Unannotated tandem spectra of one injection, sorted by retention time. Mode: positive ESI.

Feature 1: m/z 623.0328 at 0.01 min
strong (>30%): 477.9892 540.0052 558.0146 623.0302
medium (5-30%): 287.9478 289.9437 331.9534 351.9596 373.9640 393.9709 413.9759 415.9706 455.9888 457.9867 475.9958 478.9843 541.0069
weak (<5%): 291.9404 333.9503 353.9585 395.9623 559.0172

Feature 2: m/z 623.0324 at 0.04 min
strong (>30%): 477.9897 540.0065 558.0172 623.0314
medium (5-30%): 269.9364 289.9437 331.9539 351.9604 353.9578 393.9689 413.9762 415.9709 455.9861 457.9853 475.9936 478.9900 539.9016 541.0057
weak (<5%): 274.9341 287.9479 352.9441 373.9656

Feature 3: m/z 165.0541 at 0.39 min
strong (>30%): 103.0532 120.0802
medium (5-30%): 95.0432 104.0632 119.0500 121.0788
weak (<5%): 95.0614 109.0401 113.1082 119.0717 123.0915 124.0904

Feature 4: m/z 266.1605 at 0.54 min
strong (>30%): 120.0801 195.1122 224.1349
medium (5-30%): 110.0974 121.0757 131.0440 137.0426 149.0203 152.0584 152.0831 165.0690 167.1037 168.1291 173.0087 190.9606 193.1029 193.1406 195.0249 195.0657 196.1123 207.1137 216.9784

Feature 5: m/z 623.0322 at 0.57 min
strong (>30%): 477.9876 540.0050 558.0153 623.0302
medium (5-30%): 289.9442 331.9547 351.9561 353.9569 393.9687 413.9753 415.9704 455.9841 457.9866 475.9935 478.9830 541.0083
weak (<5%): 247.9345 269.9359 291.9409 329.9565 395.9664 559.0189

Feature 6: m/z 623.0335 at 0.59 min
strong (>30%): 477.9906 540.0061 558.0182 623.0329
medium (5-30%): 269.9352 287.9468 289.9446 291.9344 329.9547 331.9557 333.9487 351.9602 393.9687 413.9753 415.9694 455.9885 457.9850 475.9937 541.0063
weak (<5%): 349.9614 353.9552 478.9905

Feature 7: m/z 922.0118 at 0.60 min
strong (>30%): 922.0140
weak (<5%): 258.1150 489.1469 644.0309 676.9304 789.9598 789.9950

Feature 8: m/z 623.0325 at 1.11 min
strong (>30%): 477.9885 540.0054 558.0163 623.0323
medium (5-30%): 289.9406 291.9395 331.9524 351.9582 393.9715 413.9772 415.9733 455.9852 457.9830 475.9939 541.0090
weak (<5%): 204.9740 287.9462 290.9299 333.9485 353.9528 373.9635 478.9903

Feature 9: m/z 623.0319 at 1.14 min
strong (>30%): 477.9899 540.0070 558.0164 623.0338
medium (5-30%): 204.9744 287.9499 289.9436 331.9542 351.9599 353.9557 393.9695 395.9653 413.9763 415.9721 455.9861 457.9809 475.9940 478.9851 541.0104
weak (<5%): 269.9379 290.9290 291.9414

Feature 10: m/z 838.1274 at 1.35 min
strong (>30%): 144.0808 217.0975 622.0330
medium (5-30%): 144.0605 188.0680 217.0547 611.7031 621.8969 623.0255
weak (<5%): 140.1225 395.9823 459.9906 660.1810

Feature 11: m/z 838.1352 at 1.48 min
strong (>30%): 622.0310
medium (5-30%): 144.0615 144.0806 145.0806 217.0931 622.9568 623.0291 624.0228
weak (<5%): 188.0751 217.0383 218.0968 221.0973 331.0929 393.9685 731.6696

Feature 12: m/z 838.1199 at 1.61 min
strong (>30%): 144.0809 217.0963 622.0272
medium (5-30%): 218.0999 623.0298 624.0302
weak (<5%): 145.0865 173.1071 217.0531 218.0675 362.9819 475.8767 477.9941 489.9044 539.9128 539.9971 621.8370 643.9236

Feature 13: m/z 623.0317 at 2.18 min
strong (>30%): 477.9893 540.0083 558.0163 623.0327
medium (5-30%): 287.9459 289.9445 290.9265 331.9523 351.9595 393.9722 413.9760 415.9710 455.9862 457.9847 475.9930 541.0090
weak (<5%): 204.9732 269.9387 291.9402 333.9460 353.9537 559.0171

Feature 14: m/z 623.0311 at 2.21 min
strong (>30%): 477.9905 540.0062 558.0156 623.0324
medium (5-30%): 269.9389 289.9443 291.9338 331.9510 351.9619 353.9559 393.9704 413.9751 415.9723 455.9865 457.9828 475.9926 478.9896 541.0093
weak (<5%): 287.9496 290.9244 329.9586 559.0226

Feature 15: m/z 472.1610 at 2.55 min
strong (>30%): 301.0723
medium (5-30%): 198.9687 302.0758 303.0793 320.1031
weak (<5%): 130.0889 139.0520 169.1159 183.0361 185.1257 200.0962 213.0617 221.0929 226.1442 239.1131 266.0798 290.9390 299.1304 300.6812 311.0262 323.1745 324.1126

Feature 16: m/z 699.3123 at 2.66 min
strong (>30%): 421.2318
medium (5-30%): 146.9837 301.0721 321.1439 422.2314
weak (<5%): 164.9897 202.9999 203.0462 211.1544 221.0286 221.0572 299.1341 322.1446 371.0692 409.1366 421.1362 423.1259 423.2121 423.2407

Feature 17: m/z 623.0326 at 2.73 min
strong (>30%): 477.9915 540.0052 558.0187 623.0331
medium (5-30%): 269.9344 287.9471 289.9434 331.9544 351.9596 353.9527 393.9688 395.9678 413.9741 415.9702 455.9890 457.9839 475.9930 541.0127
weak (<5%): 125.9902 311.9467 373.9614 478.9843

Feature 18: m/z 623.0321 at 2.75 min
strong (>30%): 477.9886 540.0069 558.0165 623.0327
medium (5-30%): 269.9368 287.9485 289.9414 290.9288 331.9545 351.9584 353.9567 393.9693 413.9756 415.9713 455.9865 457.9840 475.9953 541.0042
weak (<5%): 291.9388 333.9490 373.9608 395.9612

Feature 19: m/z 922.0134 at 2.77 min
strong (>30%): 922.0141
medium (5-30%): 301.0754
weak (<5%): 265.0081 301.1393 403.1062 411.1268 421.2480 439.0540 454.9059 558.5027 565.9289 566.9505 622.0560 643.9849 656.4290 677.9800 743.5374 772.8798 789.9842 807.1034

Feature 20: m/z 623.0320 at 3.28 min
strong (>30%): 477.9897 540.0067 558.0162 623.0316
medium (5-30%): 287.9457 289.9439 290.9278 331.9567 351.9604 353.9563 393.9674 395.9679 413.9757 415.9724 455.9865 457.9844 475.9941 541.0084
weak (<5%): 329.9568 352.9452 391.9759 478.9803

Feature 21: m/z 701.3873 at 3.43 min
strong (>30%): 144.0843 165.1077 173.0234 176.0978 183.9876 184.0749 186.0932 218.0977 220.1035 235.1085 243.1339 246.1062 255.1151 341.1017 368.2033 375.0936 391.0670 421.2284 445.2437 644.0150 683.2831 698.3057

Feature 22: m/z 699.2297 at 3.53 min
strong (>30%): 619.2700 620.2730 699.2322
medium (5-30%): 347.0908 365.1044 457.2096 621.2839
weak (<5%): 215.1353 218.1476 265.0694 301.1138 321.1225 335.1144 348.0932 366.1126 408.2558 421.2388 485.1612 537.1506 619.0570 621.2319 622.2561

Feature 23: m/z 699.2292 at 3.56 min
strong (>30%): 619.2740 620.2720 699.2331
medium (5-30%): 347.1000 365.1056 619.1672 621.2888 622.0227
weak (<5%): 128.0695 159.0908 166.0955 185.0387 209.0871 229.1267 253.1867 255.1187 277.1668 421.2403 457.2075 521.5238 620.1911 621.2263

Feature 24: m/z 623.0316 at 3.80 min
strong (>30%): 477.9884 540.0076 558.0170 623.0341
medium (5-30%): 289.9427 331.9552 351.9615 373.9626 393.9708 413.9768 415.9733 455.9870 457.9829 475.9956 539.8672 541.0093
weak (<5%): 125.9907 287.9488 291.9351 311.9455 416.9594 478.9828

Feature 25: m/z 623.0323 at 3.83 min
strong (>30%): 477.9915 540.0074 558.0137 623.0323
medium (5-30%): 287.9425 289.9415 331.9544 333.9492 351.9624 373.9675 393.9684 413.9751 415.9702 455.9884 457.9834 475.9946 478.9820 541.0078
weak (<5%): 290.9251 329.9572 353.9539 559.0233

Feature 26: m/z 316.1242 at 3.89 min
strong (>30%): 227.1181 228.1232 241.0994 255.1071 287.1414
medium (5-30%): 185.1116 199.0718 199.0927 199.1217 200.1232 212.0969 213.1061 214.1119 224.1042 226.0773 228.1024 240.0872 241.1361 256.1065 269.1253 270.1032 283.1048

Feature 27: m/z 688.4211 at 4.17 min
strong (>30%): 144.1001
medium (5-30%): 102.0541 102.0876 123.0797 127.0741 145.1065 162.1156 175.0331 229.1475 233.1534 334.9975 508.3263 544.3433 622.0345
weak (<5%): 100.0695 113.0628 199.0939 226.1527 253.1638 382.1625 473.1410 527.3089

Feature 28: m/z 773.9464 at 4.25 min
strong (>30%): 462.2653 480.2757
medium (5-30%): 337.2507 463.2682 464.2673 481.2783 498.2870 499.2890 516.2961
weak (<5%): 126.0218 208.0642 227.1436 319.2405 338.2552 465.2685 482.2766 500.2888 517.3024 518.2935

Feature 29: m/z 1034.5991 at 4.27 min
strong (>30%): 462.2657 463.2689 480.2762 498.2864
medium (5-30%): 337.2511 464.2674 481.2799 482.2773 499.2909 516.2976 1031.5916
weak (<5%): 126.0223 319.2405 338.2547 465.2683 483.2777 500.2878 517.3013 518.2993 1013.5825 1032.5963

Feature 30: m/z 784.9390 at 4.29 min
strong (>30%): 462.2669 480.2764 538.2823 539.2854
medium (5-30%): 337.2520 413.2669 463.2692 464.2709 481.2782 498.2891 499.2898 502.2562 516.2943 520.2674 521.2778 540.2928
weak (<5%): 184.0727 319.2410 338.2537 395.2462 482.2773 503.2635

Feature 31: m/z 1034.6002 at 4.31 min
strong (>30%): 462.2661 463.2696 480.2761 498.2873
medium (5-30%): 337.2512 464.2667 481.2798 482.2771 499.2904 516.2975
weak (<5%): 126.0223 319.2411 338.2544 465.2661 483.2757 500.2885 517.3019 518.2991 1031.5948 1032.6018

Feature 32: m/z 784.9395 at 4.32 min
strong (>30%): 462.2658 463.2717 480.2755 538.2815 539.2856
medium (5-30%): 184.0737 337.2485 338.2525 413.2620 464.2714 481.2791 498.2847 499.2958 502.2624 516.3044 520.2740 521.2742 540.2809
weak (<5%): 395.2634 414.2802 482.2768 484.2381

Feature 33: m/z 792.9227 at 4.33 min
strong (>30%): 462.2663 480.2777 538.2786
medium (5-30%): 337.2527 338.2573 463.2743 464.2569 480.2136 481.2867 498.2930 500.2143 516.2943 518.2215 520.2714 539.2880 554.2319 560.2677
weak (<5%): 208.0638 275.0883 482.2802 499.2909 560.2246

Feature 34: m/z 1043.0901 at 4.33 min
strong (>30%): 462.2672 480.2783 498.2895 499.2916 516.3014 538.2733 1031.5967
medium (5-30%): 337.2584 462.1702 463.2725 464.2615 481.2845 482.2819 500.2760 517.3013 533.3216 539.2886 540.2521 540.2845 1032.5939 1033.5420 1033.5959

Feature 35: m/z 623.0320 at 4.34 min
strong (>30%): 477.9882 540.0055 558.0166 623.0333
medium (5-30%): 287.9481 289.9432 290.9268 331.9523 351.9610 393.9706 413.9781 415.9736 455.9869 457.9816 475.9957 478.9877 541.0090 559.0195
weak (<5%): 329.9626 353.9573 373.9626 395.9687

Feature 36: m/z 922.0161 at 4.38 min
strong (>30%): 462.2632 922.0144
medium (5-30%): 337.2542 463.2708 480.2767
weak (<5%): 319.2472 338.2625 373.2281 462.1801 481.2776 498.2872 516.2769 516.3103 538.2424 554.2416 560.2609 561.2777 583.2674 622.0223 678.9533 789.9355 800.2839

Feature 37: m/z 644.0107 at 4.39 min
strong (>30%): 554.2404 572.2588
medium (5-30%): 299.0748 337.2415 462.2713 555.1885 555.2501 556.2554 573.2451 644.0092
weak (<5%): 148.0128 175.1236 199.0771 284.1498 287.1450 315.1193 468.2646 480.2598 552.2401 554.0958 597.2233 627.2288

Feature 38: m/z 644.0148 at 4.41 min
strong (>30%): 554.2484
medium (5-30%): 207.1158 297.1107 554.1606 555.2485 556.2240 556.2523 572.2609 573.2496
weak (<5%): 181.1260 185.1112 186.0843 189.1252 227.1211 229.0840 253.1144 264.2725 284.1070 294.0974 427.0932 466.3157 536.2448

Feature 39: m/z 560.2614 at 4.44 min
strong (>30%): 560.2598
medium (5-30%): 255.2058 337.2554 464.2814 524.2373 554.2524 555.2562 557.2522 558.2322
weak (<5%): 139.0890 173.0961 185.1378 211.1578 267.1055 281.2350 319.2283 444.1577 460.3220 465.2686 506.1940 507.2089 525.2336

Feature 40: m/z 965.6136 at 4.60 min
strong (>30%): 412.2836 430.2932 464.2813
medium (5-30%): 337.2512 338.2548 413.2841 414.2887 431.2970 448.3054 449.3086 465.2852 466.3157 467.3132 482.2916
weak (<5%): 158.0830 209.1336 227.1426 319.2401 321.2589 339.2703 432.3044 466.2231

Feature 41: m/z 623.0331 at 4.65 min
strong (>30%): 477.9884 540.0054 558.0171 623.0313
medium (5-30%): 289.9438 331.9531 351.9613 393.9687 413.9766 415.9707 455.9871 457.9848 475.9949 478.9887 541.0082
weak (<5%): 125.9916 287.9463 290.9272 291.9363 311.9480 333.9502 373.9626

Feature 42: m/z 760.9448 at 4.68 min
strong (>30%): 464.2816 522.2858
medium (5-30%): 465.2830 466.2828 482.2930 486.2658 487.2688 504.2747 505.2766 523.2892 524.2852
weak (<5%): 148.0021 184.0765 201.1626 339.2684 467.2814 483.2914 484.2970 486.2061 488.2679 500.3001 506.2752

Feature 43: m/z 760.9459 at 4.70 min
strong (>30%): 464.2819 522.2836
medium (5-30%): 184.0718 465.2856 466.2853 482.2944 486.2641 487.2646 504.2740 505.2784 523.2888 524.2869
weak (<5%): 126.0215 148.0043 201.1635 208.0635 215.1803 339.2681 462.2670 483.2936 488.2671 506.2820

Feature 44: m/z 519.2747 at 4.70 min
strong (>30%): 148.0031 464.2800 486.2638 502.2291
medium (5-30%): 126.0227 161.1299 175.1503 201.1632 208.0645 215.1801 339.2667 340.2669 361.2472 465.2822 466.2808 487.2667 503.2310 504.2729
weak (<5%): 149.1318 288.1245 302.1407 321.2579

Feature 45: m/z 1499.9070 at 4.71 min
strong (>30%): 464.2801 482.2921 500.3033 999.6038 1000.6097
medium (5-30%): 465.2834 466.2822 483.2964 484.2968 501.3025 502.3005 981.5936 1001.6113 1002.6100
weak (<5%): 483.2247 484.1966 502.2510 982.6091 999.4359 1000.4788 1003.5999 1021.5725

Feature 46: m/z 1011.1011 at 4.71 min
strong (>30%): 464.2822 465.2850 482.2912 522.2854
medium (5-30%): 462.2669 465.2332 466.2753 466.2944 483.2910 500.3013 504.2726 523.2862 524.2904 999.5969
weak (<5%): 464.1692 480.2744 484.2899 486.2565 498.2840 501.3124 505.2724 1000.5996

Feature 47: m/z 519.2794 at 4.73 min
strong (>30%): 148.0039 464.2812 486.2639
medium (5-30%): 126.0236 201.1623 208.0635 215.1777 339.2678 361.2501 462.2735 465.2831 466.2851 487.2673 502.2304 503.2320 504.2717
weak (<5%): 163.1492 189.1674 213.1646 321.2558 486.1624 502.1628

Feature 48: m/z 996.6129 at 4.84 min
strong (>30%): 464.2815
medium (5-30%): 465.2834 482.2916 500.3002 502.3104
weak (<5%): 126.0226 208.0648 285.2559 339.2663 340.2706 382.1988 466.2868 483.2947 484.2961 501.3043 503.3153 522.2901

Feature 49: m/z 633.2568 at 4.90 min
strong (>30%): 255.1104 283.1067 299.1362 301.1181 633.2498
medium (5-30%): 241.0959 256.1039 284.1086 285.1205 300.1410 302.1205 315.1364 317.1102 319.1269 425.1286 443.1446 457.3320 538.2560 540.2500 577.2740 597.2178
weak (<5%): 187.0889

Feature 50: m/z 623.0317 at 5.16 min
strong (>30%): 477.9901 540.0068 558.0150 623.0322
medium (5-30%): 269.9371 287.9476 289.9398 331.9510 333.9491 351.9582 353.9522 393.9707 413.9773 415.9722 455.9863 457.9858 475.9951 541.0150
weak (<5%): 329.9596 349.9619 373.9635 395.9626

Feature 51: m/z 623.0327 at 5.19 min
strong (>30%): 477.9868 540.0076 558.0167 623.0312
medium (5-30%): 125.9928 287.9471 289.9402 290.9285 331.9527 351.9597 353.9521 373.9637 393.9715 395.9682 413.9764 415.9720 455.9846 457.9843 475.9933 478.9905 541.0117
weak (<5%): 333.9467

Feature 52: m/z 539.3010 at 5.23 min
strong (>30%): 184.0766 441.3300 442.3366
medium (5-30%): 104.1041 106.0479 147.0973 147.1193 148.0023 162.0726 185.0733 309.1386 395.2626 439.3100 442.2888 446.2008 457.3224 459.3152 460.3566 484.2587 502.2399 520.2480 521.2653

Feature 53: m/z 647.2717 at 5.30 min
strong (>30%): 299.1379
medium (5-30%): 190.0825 205.0971 255.1147 286.1291 300.1431 301.1153 313.1482 327.1314 329.1497 413.1694 441.1588 443.1763 647.2703
weak (<5%): 148.0747 273.1190 283.1102 284.1157 285.1195 301.1494 317.1024 326.1252

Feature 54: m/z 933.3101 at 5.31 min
strong (>30%): 294.2760 312.2907
medium (5-30%): 294.2378 295.2816 312.2161 313.2826 421.2337
weak (<5%): 170.8176 226.2473 264.2652 282.2546 295.1947 295.2221 313.2148 314.2970 315.1980 431.2176

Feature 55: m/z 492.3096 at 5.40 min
strong (>30%): 184.0714
medium (5-30%): 104.1087 105.1102 124.9985 146.9808 163.1518 185.0833 285.2346 431.2204 432.2208 437.1694 437.2000
weak (<5%): 108.0959 124.1310 146.0693 146.9601 147.1183 186.1332 264.1097 415.2378 432.8914 438.2087

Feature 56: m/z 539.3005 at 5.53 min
strong (>30%): 184.0740 459.3440
medium (5-30%): 95.0867 104.1041 185.0748 405.3046 437.2197 439.3094 441.2596 441.3326 442.3260 457.3345 460.2867 460.3484 461.3502 481.2275
weak (<5%): 145.0914 189.1599 199.1456 213.1578 477.3638 539.3005

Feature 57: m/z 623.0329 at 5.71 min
strong (>30%): 477.9881 540.0070 558.0164 623.0316
medium (5-30%): 269.9380 291.9361 331.9520 351.9552 353.9583 373.9641 393.9723 413.9756 415.9686 455.9893 457.9830 475.9923 541.0071
weak (<5%): 287.9550 289.9455 329.9507 395.9618 478.9745

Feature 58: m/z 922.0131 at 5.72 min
strong (>30%): 922.0147
weak (<5%): 104.0918 104.1087 162.9984 164.9134 184.0759 196.0920 222.8825 265.0543 298.1587 307.2015 337.2623 416.2947 437.1915 441.2273 494.2833 530.3084 677.9568 743.3381 786.5211 789.9612

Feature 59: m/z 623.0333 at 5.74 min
strong (>30%): 477.9908 540.0082 623.0292
medium (5-30%): 287.9489 289.9467 311.9436 331.9529 351.9618 371.9655 373.9667 393.9706 413.9738 415.9710 444.3559 455.9823 457.9846 475.9912 478.9808 541.0056 558.0186 559.0208
weak (<5%): 291.9431

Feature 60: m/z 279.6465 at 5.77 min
strong (>30%): 104.1077 184.0726
medium (5-30%): 124.9977 131.0035 149.0101 162.9368 167.0258 172.9547 180.9645 181.0261 184.0345 185.0833 190.9627 198.9644 210.9575 216.9414 216.9764 228.9789 240.1009 244.0305 246.9917 258.0353

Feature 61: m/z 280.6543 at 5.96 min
strong (>30%): 184.0739 240.1010
medium (5-30%): 98.9791 104.1027 124.9982 149.0215 163.0143 167.0271 181.0265 185.0730 190.9658 198.9670 216.9832 228.9689 240.0470 241.1051
weak (<5%): 112.9911 136.9281 150.0391 172.9538 179.1403 247.0024

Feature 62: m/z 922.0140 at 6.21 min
strong (>30%): 922.0156
medium (5-30%): 104.1067
weak (<5%): 184.0696 204.0881 282.2853 421.1895 421.2356 422.2230 500.8786 534.2977 643.9980 645.0018 677.9695 790.0135 809.5378 920.4159

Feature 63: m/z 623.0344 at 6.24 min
strong (>30%): 477.9895 540.0062 558.0144 623.0319
medium (5-30%): 289.9371 309.9527 329.9587 331.9545 351.9632 352.9381 373.9663 391.9768 393.9713 413.9753 415.9714 455.9868 457.9808 475.9969 478.9916 541.0060 559.0156
weak (<5%): 125.9927

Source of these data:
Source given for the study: animalia
Mass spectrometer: maXis
Preparation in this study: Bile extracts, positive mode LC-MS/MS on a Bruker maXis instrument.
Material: bile
Method: positive mode LC-MS/MS, maXis
Project: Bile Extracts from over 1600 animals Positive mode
